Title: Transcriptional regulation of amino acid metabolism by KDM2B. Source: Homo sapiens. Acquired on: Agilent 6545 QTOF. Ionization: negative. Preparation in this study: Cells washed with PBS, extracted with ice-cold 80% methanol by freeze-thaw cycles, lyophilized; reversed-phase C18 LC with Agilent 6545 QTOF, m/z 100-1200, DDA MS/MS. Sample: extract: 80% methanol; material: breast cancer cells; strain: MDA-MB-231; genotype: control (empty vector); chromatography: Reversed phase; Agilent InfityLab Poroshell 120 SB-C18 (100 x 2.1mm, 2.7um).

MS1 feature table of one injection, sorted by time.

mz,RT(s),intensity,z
198.9172,92,2.0e5,-
213.9939,92,1.9e5,-
238.9311,92,1.7e5,-
284.9100,92,1.7e5,-
528.1378,92,1.7e5,-
251.9683,92,1.4e5,-
173.0555,92,1.3e5,-
140.9116,92,1.0e5,-
288.8588,92,1.0e5,-
298.8873,92,8.8e4,-
306.9186,92,8.0e4,-
110.8976,92,7.7e4,-
199.0370,92,7.4e4,-
470.9827,92,7.0e4,-
178.0168,92,7.0e4,-
119.9455,92,6.6e4,-
316.9475,92,5.8e4,-
675.9792,92,5.7e4,-
174.0292,92,5.1e4,-
184.0580,92,5.0e4,-
550.1215,92,4.9e4,-
314.0493,92,4.6e4,-
364.8777,92,4.5e4,-
168.8350,92,4.3e4,-
316.8321,92,4.3e4,-
395.1457,92,3.9e4,-
374.9069,92,3.8e4,-
282.9137,92,3.0e5,-
226.9514,92,3.0e5,-
286.9553,92,2.2e5,-
320.0920,92,2.2e5,-
117.0179,92,2.0e5,-
213.0012,92,1.7e5,-
222.9150,92,1.5e5,-
313.0172,92,1.4e5,-
497.1026,92,1.3e5,1
194.0579,92,1.3e5,-
240.9283,92,1.1e5,-
340.8719,92,1.1e5,-
344.9137,92,9.7e4,-
232.9438,92,9.2e4,-
335.0003,92,9.2e4,-
342.8687,92,8.2e4,-
292.9423,92,6.9e4,-
400.8268,92,6.7e4,-
356.9815,92,4.5e4,-
519.0834,92,4.4e4,-
356.8460,92,4.2e4,-
281.0543,92,4.1e4,-
384.9334,92,4.1e4,-
260.9314,92,3.9e4,-
137.0231,92,3.7e4,-
210.0432,93,9.7e4,-
586.0598,93,6.5e4,-
329.9845,93,5.7e4,-
523.9722,94,2.9e5,1
521.9279,94,2.6e5,-
536.0423,94,2.0e5,-
299.0374,94,1.8e5,-
579.8882,94,1.2e5,-
610.0569,94,8.9e4,-
604.9055,94,8.5e4,1
531.9579,94,8.4e4,-
604.0708,94,5.9e4,-
639.8928,94,5.9e4,-
646.0356,94,5.4e4,-
612.0353,94,5.0e4,-
480.0773,94,4.9e4,-
641.8881,94,4.4e4,-
572.0194,94,4.4e4,-
538.0839,94,3.7e4,-
482.0303,94,3.4e5,-
519.9315,94,2.4e5,-
875.0340,94,1.6e5,1
831.0200,94,1.5e5,-
853.0523,94,1.5e5,-
897.0147,94,1.5e5,1
581.9316,94,1.3e5,-
419.9883,94,1.2e5,-
460.0482,94,1.1e5,-
705.1335,94,1.1e5,-
501.9913,94,1.1e5,-
539.9902,94,1.0e5,-
791.0963,94,1.0e5,-
563.9918,94,9.4e4,-
577.8902,94,9.4e4,-
430.0182,94,9.1e4,-
529.9595,94,9.0e4,-
392.0609,94,8.6e4,-
783.0897,94,8.2e4,-
750.0590,94,8.0e4,-
583.9298,94,7.7e4,-
833.0162,94,7.5e4,-
795.0691,94,7.4e4,-
751.0797,94,7.1e4,-
1040.1807,94,6.5e4,-
534.0031,94,6.4e4,-
789.0808,94,6.3e4,-
1084.1512,94,5.9e4,-
497.9505,94,5.8e4,-
477.9477,94,5.7e4,-
772.0409,94,5.6e4,-
997.1011,94,5.5e4,-
439.0963,94,5.1e4,-
817.0489,94,4.9e4,-
559.9507,94,4.8e4,-
510.0880,94,4.8e4,-
811.0635,94,4.6e4,-
632.5259,94,4.6e4,-
975.1206,94,4.2e4,-
479.9442,94,4.2e4,-
957.1202,94,3.8e4,-
248.9598,95,3.8e5,-
683.1504,95,2.5e5,1
336.0873,95,2.1e5,-
434.0646,95,8.1e4,-
248.0401,96,2.7e5,-
142.9950,96,2.6e5,-
180.9721,96,2.1e5,-
170.9433,96,1.8e5,-
173.0055,96,1.1e5,-
394.0455,96,9.0e4,-
576.9103,96,7.4e4,-
170.0228,96,6.7e4,-
245.0307,96,6.7e4,-
142.0497,96,5.8e4,-
301.0656,96,5.0e4,-
534.1356,96,4.1e4,-
410.0275,96,3.6e5,1
378.0979,96,7.4e4,-
548.0959,96,3.9e4,-
366.0318,97,3.8e5,-
697.1040,97,2.2e5,-
835.0571,97,2.1e5,1
665.1511,97,1.1e5,-
189.0203,97,8.5e4,-
166.0497,97,8.2e4,-
289.1049,97,6.4e4,-
813.0731,98,3.4e5,-
360.0479,98,3.0e5,-
964.2086,98,2.5e5,-
733.1180,98,2.3e5,-
325.0707,98,2.3e5,-
206.0662,98,2.1e5,-
960.2246,98,1.8e5,-
651.1155,98,1.1e5,-
1084.7755,99,3.9e5,2
931.2360,99,2.9e5,2
305.0874,99,2.3e5,-
611.1437,99,1.7e5,-
254.0777,99,1.7e5,-
866.6602,99,1.6e5,-
710.0791,99,1.5e5,-
976.2192,99,1.2e5,-
538.1465,99,1.2e5,-
677.1400,99,1.0e5,-
1018.2204,99,9.9e4,-
297.0766,99,6.8e4,-
595.1504,99,6.4e4,-
713.1169,99,6.2e4,-
920.7450,99,3.8e5,1
629.1555,99,3.1e5,1
320.0550,99,2.7e5,-
952.2336,99,1.7e5,-
321.0631,99,1.6e5,-
661.1460,99,1.1e5,-
628.1466,99,8.0e4,-
156.0290,99,6.6e4,-
290.1002,99,5.3e4,-
129.0544,99,5.1e4,-
288.0660,100,3.8e5,-
370.0557,100,3.4e5,-
260.0706,100,3.3e5,-
936.2409,100,2.0e5,-
337.0819,100,1.1e5,-
228.0982,100,9.3e4,-
276.0654,100,9.2e4,-
204.0325,100,7.8e4,-
974.2182,100,6.5e4,-
555.1083,100,5.9e4,-
1098.2577,101,3.1e5,1
1099.7570,101,1.5e5,-
945.2214,101,1.3e5,-
744.1285,101,1.2e5,-
322.9630,101,1.2e5,-
274.1049,101,1.1e5,-
749.0999,101,1.1e5,-
942.7282,101,7.5e4,-
666.0732,101,5.1e4,-
662.6034,101,1.9e5,-
418.0905,101,1.7e5,-
1122.7263,101,1.1e5,-
1001.1759,101,1.0e5,-
320.9602,101,9.8e4,-
88.0390,101,8.4e4,-
278.1248,102,2.1e5,-
752.1336,102,1.7e5,-
419.4457,102,1.5e5,-
318.9571,102,9.8e4,-
814.0775,102,8.9e4,-
837.1493,102,8.1e4,-
991.1649,103,3.8e5,1
124.9997,103,2.5e5,-
363.0980,103,2.2e5,-
708.1073,103,2.1e5,-
503.1074,103,1.7e5,-
760.0803,103,1.5e5,-
172.0289,103,1.5e5,-
576.0303,103,1.2e5,-
126.9967,103,9.4e4,-
432.4882,103,5.8e4,-
221.0470,103,4.6e4,-
755.0979,103,4.5e4,-
115.0193,103,3.6e5,-
730.0912,103,2.7e5,1
410.1237,103,1.7e5,-
584.0464,103,1.3e5,2
377.1133,103,1.0e5,-
679.1065,103,1.0e5,-
286.0540,103,7.3e4,-
648.9309,103,7.2e4,-
396.0450,104,3.1e5,-
720.0608,104,2.5e5,1
269.0252,104,1.9e5,-
244.0507,104,1.7e5,-
440.0719,104,1.5e5,-
476.0955,104,1.2e5,-
114.0230,104,9.6e4,-
190.0394,104,9.3e4,-
448.0171,104,7.8e4,-
857.0365,104,6.9e4,-
313.0515,104,6.5e4,-
374.0637,104,4.6e4,-
498.1034,105,3.3e5,1
208.9825,105,2.5e5,-
189.0203,105,2.1e5,-
854.1287,105,1.1e5,-
474.1041,105,8.3e4,-
214.9695,105,6.4e4,-
445.9733,105,4.6e4,-
136.0320,105,4.4e4,-
137.0232,105,4.0e4,-
782.0601,105,3.7e4,-
289.0370,105,3.1e5,-
542.0673,105,2.2e5,-
256.0938,105,1.8e5,-
204.9878,105,1.2e5,-
164.0376,105,1.1e5,-
413.0800,105,7.8e4,-
361.0394,105,7.1e4,-
124.0061,105,5.4e4,-
884.0672,105,5.1e4,-
383.0201,105,4.2e4,-
224.9988,106,1.3e5,-
359.0486,106,1.2e5,-
325.0151,106,9.7e4,-
564.0497,106,6.5e4,-
463.9994,106,6.2e4,-
262.0387,106,5.3e4,-
88.0025,106,5.3e4,-
876.1108,106,4.8e4,-
381.0294,106,4.0e4,-
403.1950,106,4.0e4,-
310.9784,107,3.3e5,1
249.0912,107,2.2e5,-
408.0109,107,2.0e5,-
427.0099,107,2.0e5,-
332.9608,107,1.1e5,-
291.0529,107,7.8e4,-
420.9533,107,6.7e4,-
185.0561,107,5.9e4,-
499.9750,107,5.1e4,-
102.0182,107,4.8e4,-
318.1306,107,4.5e4,-
226.9702,107,4.2e4,-
244.9231,107,4.1e4,-
264.9518,107,3.9e4,-
213.0011,108,3.0e5,1
280.9889,108,2.4e5,1
216.0190,108,1.8e5,-
272.9570,108,1.5e5,-
203.0486,108,1.5e5,-
368.9627,108,9.6e4,-
275.0219,108,9.0e4,-
306.9365,108,7.2e4,-
293.0323,108,6.6e4,-
448.9923,108,5.8e4,-
390.9452,108,5.6e4,-
380.1129,108,5.4e4,-
421.9546,108,5.0e4,-
348.9760,108,4.8e4,-
142.9950,108,2.7e5,-
347.1100,108,1.2e5,-
628.0570,108,9.4e4,-
422.9551,108,9.2e4,-
328.9193,108,8.4e4,-
261.0229,108,8.3e4,-
424.9592,108,7.8e4,-
342.0761,108,7.1e4,-
585.9287,108,6.5e4,-
594.8769,108,5.6e4,-
330.9159,108,5.6e4,-
549.9526,108,4.9e4,-
289.9363,108,4.9e4,-
319.1146,108,4.8e4,-
308.9341,108,4.7e4,-
603.9652,108,4.5e4,-
529.1234,109,3.0e5,1
164.9560,109,2.6e5,-
289.0672,109,2.0e5,-
243.0618,109,1.9e5,-
604.9051,109,1.1e5,1
198.9170,109,1.0e5,-
551.1052,109,6.8e4,1
150.8855,109,6.3e4,-
164.8349,109,5.8e4,-
228.0637,109,5.1e4,-
625.9475,109,5.1e4,-
80.9734,109,4.3e4,-
302.0992,110,3.5e5,-
295.0964,110,1.8e5,1
162.8379,110,1.6e5,-
160.8407,110,1.6e5,-
434.1344,110,1.3e5,1
215.8859,110,6.4e4,-
660.1556,110,5.5e4,1
212.8861,110,5.4e4,-
234.8941,110,5.3e4,-
180.9720,110,9.7e4,-
231.0982,110,9.3e4,-
204.0424,111,3.6e5,-
150.0548,111,1.6e5,-
206.0395,111,1.2e5,-
213.8884,111,9.8e4,-
166.0500,111,6.8e4,-
225.0612,111,6.7e4,-
152.8824,111,5.6e4,-
424.9774,111,5.0e4,-
682.1395,111,4.3e4,-
526.0887,112,2.9e5,1
566.1068,112,2.1e5,1
548.0699,112,1.5e5,1
232.0820,112,1.1e5,-
558.0980,112,1.0e5,-
113.9875,112,7.2e4,-
610.0704,112,4.8e4,-
170.9432,112,4.6e4,-
154.0608,112,4.4e4,-
646.0740,112,4.3e4,-
266.0841,112,4.2e4,-
500.1188,113,2.2e5,1
358.0761,113,1.1e5,1
504.1070,113,8.4e4,-
576.9099,113,6.6e4,-
503.9592,113,6.3e4,-
937.2684,113,4.7e4,1
427.0250,113,3.9e4,-
513.5148,113,3.8e4,-
379.1011,113,1.6e5,-
348.0473,113,1.5e5,1
755.0754,113,1.2e5,-
400.0790,113,1.1e5,-
100.0072,113,8.4e4,-
388.0656,113,6.8e4,-
131.0336,113,6.0e4,-
270.0050,113,4.1e4,-
188.0920,114,3.6e5,-
310.0961,114,1.3e5,1
288.1199,114,1.1e5,-
200.0557,114,1.0e5,-
253.9810,114,8.7e4,-
421.1035,114,5.4e4,-
267.0658,114,5.1e4,-
891.2247,114,3.8e4,-
240.0485,115,1.5e5,-
641.1361,115,9.0e4,-
342.0441,115,5.9e4,-
326.0915,115,5.3e4,-
337.0186,115,3.7e5,-
347.0472,115,2.3e5,-
204.0325,115,2.1e5,-
441.1135,115,1.9e5,-
245.0777,115,1.9e5,-
619.1539,115,1.6e5,1
657.0137,115,1.2e5,-
339.0149,115,1.0e5,-
205.0515,115,7.8e4,-
419.1310,115,6.5e4,-
678.9950,115,6.2e4,-
593.0423,115,5.7e4,-
588.0748,115,5.1e4,-
425.0866,115,4.9e4,-
394.9765,115,4.8e4,-
106.0212,115,4.7e4,-
617.0765,115,4.4e4,-
592.1365,115,3.8e4,-
295.0339,116,2.3e5,1
126.0187,116,2.1e5,-
399.0184,116,1.2e5,-
207.0312,116,1.1e5,-
